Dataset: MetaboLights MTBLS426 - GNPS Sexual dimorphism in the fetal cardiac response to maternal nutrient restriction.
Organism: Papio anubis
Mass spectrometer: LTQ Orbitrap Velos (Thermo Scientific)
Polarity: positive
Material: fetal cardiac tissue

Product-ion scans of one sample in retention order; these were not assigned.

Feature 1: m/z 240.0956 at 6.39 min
strong (>30%): 222.1071 209.0555
medium (5-30%): 221.1079 208.1421

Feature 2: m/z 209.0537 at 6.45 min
strong (>30%): 181.0239 126.8914
medium (5-30%): 191.0284 165.1211 167.0186 180.1619 149.0925 135.0402 159.1212 111.0723

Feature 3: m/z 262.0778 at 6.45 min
strong (>30%): 262.0779
medium (5-30%): 178.0207
weak (<5%): 177.0269 196.0318 176.0240

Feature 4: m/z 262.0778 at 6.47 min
strong (>30%): 178.0884
medium (5-30%): 244.1282 245.2776 217.9913 177.0130 231.1360 201.2591

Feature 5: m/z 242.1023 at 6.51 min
strong (>30%): 223.0675 224.0634
medium (5-30%): 209.9852 211.0318 222.1017

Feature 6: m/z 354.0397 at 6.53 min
strong (>30%): 336.3589 294.1012
medium (5-30%): 318.3617 293.3668 278.1501 310.2123 236.2364 185.0900 282.2350 166.0826 323.3133 249.1490 309.2956 311.7120

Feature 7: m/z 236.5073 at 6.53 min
strong (>30%): 219.0569 195.0359 218.0731
medium (5-30%): 116.9680 191.0623 220.0605 163.0309 125.0154
weak (<5%): 179.0621 134.9789

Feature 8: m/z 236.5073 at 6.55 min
strong (>30%): 219.0685
medium (5-30%): 218.1305 195.1042 220.1085 177.2096
weak (<5%): 201.1212

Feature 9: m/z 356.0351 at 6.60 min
strong (>30%): 338.0232 297.1671 286.2892 339.1626 312.3353 332.8368
medium (5-30%): 175.1421 184.1961 296.0920 192.1049 163.1682 298.1768 170.1143 324.2985

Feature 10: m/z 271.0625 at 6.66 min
strong (>30%): 253.2401 254.1510 159.0662
medium (5-30%): 239.2655 235.1943 169.0919 109.0134 196.2448 167.0988 225.2545 153.1747 229.2232 127.0597 181.0815

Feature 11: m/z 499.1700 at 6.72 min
strong (>30%): 262.1313 260.1795
medium (5-30%): 482.3979 481.3601 440.9113 467.3459 453.3640 327.9080 358.2480 439.1798 415.2183 261.0839 464.7407 251.7635

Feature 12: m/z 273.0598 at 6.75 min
strong (>30%): 156.9985 141.1278
medium (5-30%): 255.2428 185.1414 139.0475 213.1964 171.1143 159.0517 207.2658 197.0829 183.0872 223.1677 135.1374 149.0347

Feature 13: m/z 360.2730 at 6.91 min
strong (>30%): 301.2899 283.2181 343.2462 342.3127 145.1061
medium (5-30%): 181.1967 302.1052 280.1880 85.0710 332.1251 163.1398 77.0465 318.1158 284.1836

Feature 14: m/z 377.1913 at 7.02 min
strong (>30%): 170.0659 360.2117
medium (5-30%): 125.0193 359.2534 140.0624 122.0858 123.1075 197.0783 304.2279 191.0941
weak (<5%): 345.3033 152.1365 220.1263 139.1279

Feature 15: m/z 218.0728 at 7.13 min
strong (>30%): 190.9999 158.0370
medium (5-30%): 163.0688 158.9685 140.9279 184.0907 107.0280 155.1219 157.0763 199.1029 162.0865 176.9182 201.1021
weak (<5%): 200.2012

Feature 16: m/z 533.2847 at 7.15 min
strong (>30%): 501.2050 469.3580
medium (5-30%): 515.3109 516.1509 473.2702 525.2977 303.3288 443.2796 184.1598 488.6902 158.9924 475.3190 497.4965 486.3811

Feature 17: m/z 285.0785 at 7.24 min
strong (>30%): 224.9877 267.1366 242.9401
medium (5-30%): 210.0680 243.9945 217.1509 185.0516 226.0360 183.1662 261.9919 252.9110 261.0157 239.2056

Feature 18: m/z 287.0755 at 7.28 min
strong (>30%): 269.2352 227.0694 245.0711
medium (5-30%): 171.1331 245.9842 155.1042 263.0479 187.0826 82.9286 270.1955 219.1943 233.1834 228.0234 224.0403

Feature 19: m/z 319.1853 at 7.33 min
strong (>30%): 276.9692 278.9658 258.9587
medium (5-30%): 277.9691 260.9551 259.9583 187.1446 319.1856 260.0438 233.9750 263.0490 234.9602 251.9869

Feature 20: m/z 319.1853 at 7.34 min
strong (>30%): 259.0150 301.1387 277.1277 302.1324
medium (5-30%): 170.1731 237.1234 245.2216 283.2867 187.2032 278.0668 249.2787 261.1303 241.2590
weak (<5%): 273.2480

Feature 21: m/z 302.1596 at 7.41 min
strong (>30%): 123.0767 170.1408
medium (5-30%): 284.2426 260.9738 279.0843 125.0420 285.2010 106.1390
weak (<5%): 167.9466 244.1498 136.1132 233.1288 267.7116 200.1682

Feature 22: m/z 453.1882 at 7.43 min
strong (>30%): 435.2283
medium (5-30%): 393.1548 436.2483 417.2553 391.3917 411.3541 425.2857 377.1522 319.2676 233.2809 355.3601 198.2234 157.0755 409.1608

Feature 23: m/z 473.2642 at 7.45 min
strong (>30%): 455.4314 464.5170 415.4380 447.1239
medium (5-30%): 456.5019 123.1466 441.3865 414.5087 438.3693 431.3190 399.1629 443.3718 465.3236 260.1506

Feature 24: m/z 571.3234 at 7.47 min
strong (>30%): 371.3037
medium (5-30%): 202.0641 553.3406 372.3592 562.9062 554.5165 453.3547 216.0809 542.4131 525.6934 511.4271
weak (<5%): 524.4166 539.5491 357.1233

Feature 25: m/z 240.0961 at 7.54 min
strong (>30%): 222.1205
medium (5-30%): 209.0609 223.1364 221.1362 208.2096 198.9992
weak (<5%): 180.2044 154.1510

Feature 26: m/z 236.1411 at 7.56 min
strong (>30%): 142.1166 219.0693 136.0964
medium (5-30%): 218.1025 180.0268 176.0610 219.9245 195.0320

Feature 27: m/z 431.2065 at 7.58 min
strong (>30%): 413.3062 321.0297
medium (5-30%): 375.2509 297.1504 281.1480 280.2459 399.3174 318.9540 386.9307 343.3527 211.0081 414.3394 411.2021 279.2032

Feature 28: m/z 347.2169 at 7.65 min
strong (>30%): 329.2938
medium (5-30%): 302.1797 288.0850 243.0752 287.2627 316.1963 139.1189 247.1860 151.1764 319.3418 304.9106 312.2679 233.2746 259.2593

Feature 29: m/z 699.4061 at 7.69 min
strong (>30%): 202.1072 699.4053 216.1227 485.2853
medium (5-30%): 298.2009 123.1166 416.2276 284.1852 402.2123 228.1228
weak (<5%): 499.3004

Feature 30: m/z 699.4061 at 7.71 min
strong (>30%): 599.5611 485.3961 202.0370 581.4893 216.1017
medium (5-30%): 298.2415 416.3771 567.5276 499.4611 284.2303 402.3579 582.6044 600.5046

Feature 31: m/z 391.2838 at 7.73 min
strong (>30%): 148.9846 279.1485
medium (5-30%): 113.0885 167.0715 373.2977 261.2016 71.1027 374.1814

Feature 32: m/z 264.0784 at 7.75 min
strong (>30%): 247.1292 246.1739
medium (5-30%): 241.0538 223.0421 207.2312 132.1090 189.0726 178.1397 194.2414 233.2320 167.2009 237.1707 158.0086 123.0184

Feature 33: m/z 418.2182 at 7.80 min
strong (>30%): 400.2966 401.2551
medium (5-30%): 120.0368 249.0350 387.3774 409.7549 386.2566 388.3931 272.2797 119.0474 230.0854 204.0651 374.0840 383.2126

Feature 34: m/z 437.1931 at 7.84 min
strong (>30%): 419.2026 407.2479 393.3469 420.0396 424.1031
medium (5-30%): 362.1890 405.2941 401.4633 212.8701 377.2075 395.1965 378.1793 336.7839 392.3632

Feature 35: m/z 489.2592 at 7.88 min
strong (>30%): 275.1512 480.9843 216.1723 416.2618 471.2791 445.3394 432.3241 430.1481
medium (5-30%): 355.2818 303.2578 217.1664 472.2119 453.3118 431.3355

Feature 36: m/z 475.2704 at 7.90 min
strong (>30%): 419.3204 458.3387
medium (5-30%): 415.1693 443.4907 445.8609 457.3153 444.2044 431.1694 445.2457 385.1935 417.2270 339.1888 301.1899 363.3063

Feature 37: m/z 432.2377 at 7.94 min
strong (>30%): 416.3815 385.0053 415.2572 321.0080
medium (5-30%): 322.9898 217.2292 219.2110 377.2772 375.3566 397.3690 373.2990 299.1169 391.1684 424.4442

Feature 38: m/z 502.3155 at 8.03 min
strong (>30%): 439.3481 415.2384
medium (5-30%): 413.4374 361.2701 485.3386 381.3978 484.2247 124.0364 441.3056 467.4475 258.2511 276.2244 502.3160 397.3543

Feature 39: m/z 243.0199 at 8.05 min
strong (>30%): 225.0365 200.9930
medium (5-30%): 202.0137 131.1417 224.0856 226.2676 133.1228 220.1021 208.1801 183.1503 211.1815 123.0757 179.0774 189.0248

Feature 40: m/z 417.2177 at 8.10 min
strong (>30%): 118.9663 119.9884 399.3347
medium (5-30%): 297.1651 121.0234 296.0852 134.0492 126.9687 278.1122 133.0087 91.0233 271.2510
weak (<5%): 381.3624 295.1639

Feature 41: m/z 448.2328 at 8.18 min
strong (>30%): 430.3888 431.3889 392.3518 413.3855 439.7575 432.2519 142.1077
medium (5-30%): 290.2547 385.2092 423.9634 388.9650 393.2935 441.0623 297.3046

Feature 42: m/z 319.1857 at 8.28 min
strong (>30%): 301.2594 259.0379 302.2189 277.0400
medium (5-30%): 277.9186 259.9950 283.3017 202.2421 261.0950 273.2301 251.1363 298.1831 199.1122 208.1725

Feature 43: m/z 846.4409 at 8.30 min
strong (>30%): 828.6777 575.5817 573.6061 829.9179
medium (5-30%): 547.6550 661.7303 810.5771 184.0023 802.9521 830.7343 549.6393 663.4429 792.4625 686.5656

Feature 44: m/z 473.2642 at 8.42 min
strong (>30%): 372.3495 415.2832 371.2990 373.2351
medium (5-30%): 456.4536 427.3136 425.3139 267.0156 455.3409 431.2635 441.4978 318.1324 137.0994 303.3163

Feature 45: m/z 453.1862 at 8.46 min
strong (>30%): 435.3376 299.2435
medium (5-30%): 444.0258 436.2766 417.4614 438.2593 393.1534 422.6922 379.3260 407.7710 311.1953 165.1721 285.1870 403.8523

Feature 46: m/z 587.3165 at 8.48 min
strong (>30%): 373.3061 216.1283
medium (5-30%): 540.5130 298.2975 455.4732
weak (<5%): 416.4006

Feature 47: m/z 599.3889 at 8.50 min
strong (>30%): 216.0481 467.3859 298.1699 385.2795 416.2403 302.2021
medium (5-30%): 538.4224 159.0601 184.1244 242.1006 424.3593
weak (<5%): 468.3562

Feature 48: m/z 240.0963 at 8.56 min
strong (>30%): 240.0956
medium (5-30%): 209.0538 222.0851 181.0591 127.0121
weak (<5%): 195.0568 98.9750 205.0411 221.0922 223.0520 154.0230 179.0258 125.0152 181.1703

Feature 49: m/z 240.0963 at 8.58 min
strong (>30%): 222.1674
medium (5-30%): 223.1185 209.0414 181.0994 199.0041

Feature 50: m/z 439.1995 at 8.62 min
strong (>30%): 421.3111 422.3722 431.1353 379.2918
medium (5-30%): 333.2714 381.1527 313.2670 335.3879 385.3913 283.2243 380.3761 152.1283 430.5159 431.7472

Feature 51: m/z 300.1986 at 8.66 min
strong (>30%): 193.1752 283.2372
medium (5-30%): 277.0031 258.9920 216.1909 241.0351 282.2253
weak (<5%): 159.1078

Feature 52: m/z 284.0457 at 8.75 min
strong (>30%): 243.0199 261.0301 225.0092
weak (<5%): 244.0203

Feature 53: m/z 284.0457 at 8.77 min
strong (>30%): 243.0551 266.2829 225.0606 242.2177 224.0740
medium (5-30%): 261.0353 267.1870 244.0237 168.0046 209.1664 259.2527 225.8196 241.1217 178.2225

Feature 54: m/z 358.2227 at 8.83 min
strong (>30%): 143.9797
medium (5-30%): 216.1559 341.3102 123.0889 256.2677 191.1519 340.4205 87.0636 226.2282

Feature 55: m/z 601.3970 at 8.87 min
strong (>30%): 387.3938 469.4613 216.1005 299.2460 298.2416 217.1630 386.3760 303.3036 300.3372 418.3574 468.4960 417.3342
medium (5-30%): 385.3971 541.2653

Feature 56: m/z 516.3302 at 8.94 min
strong (>30%): 375.3551 415.3163 498.3330 417.3386 416.3433
medium (5-30%): 293.1419 456.4170 382.2221 499.3854 462.1321 118.9940 455.6833 480.9363 485.7053

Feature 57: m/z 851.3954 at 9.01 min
strong (>30%): 578.6400 551.6724 577.7528 437.3379
medium (5-30%): 579.5801 835.0251 833.7628 552.6701 821.7077 460.3886 497.3064 717.4915 739.4439 791.7661

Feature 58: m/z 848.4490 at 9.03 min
strong (>30%): 575.7490 549.6544 830.8378 577.6539
medium (5-30%): 551.6610 603.7754 812.6594 831.9022 783.3245 355.4078
weak (<5%): 826.1976 815.7653

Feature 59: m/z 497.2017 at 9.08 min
strong (>30%): 363.1696 441.2659 479.4704
medium (5-30%): 478.5353 440.3626 465.3836 437.2486 455.3156 453.4276 229.0497 439.3966 258.1998 412.3895 371.2714

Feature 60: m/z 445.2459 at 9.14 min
strong (>30%): 429.2328
medium (5-30%): 427.3382 436.9664 271.2893 409.2082 384.9178 428.4224 119.0969 323.1599 402.8334 358.9656 413.2635 395.2517
weak (<5%): 422.3559
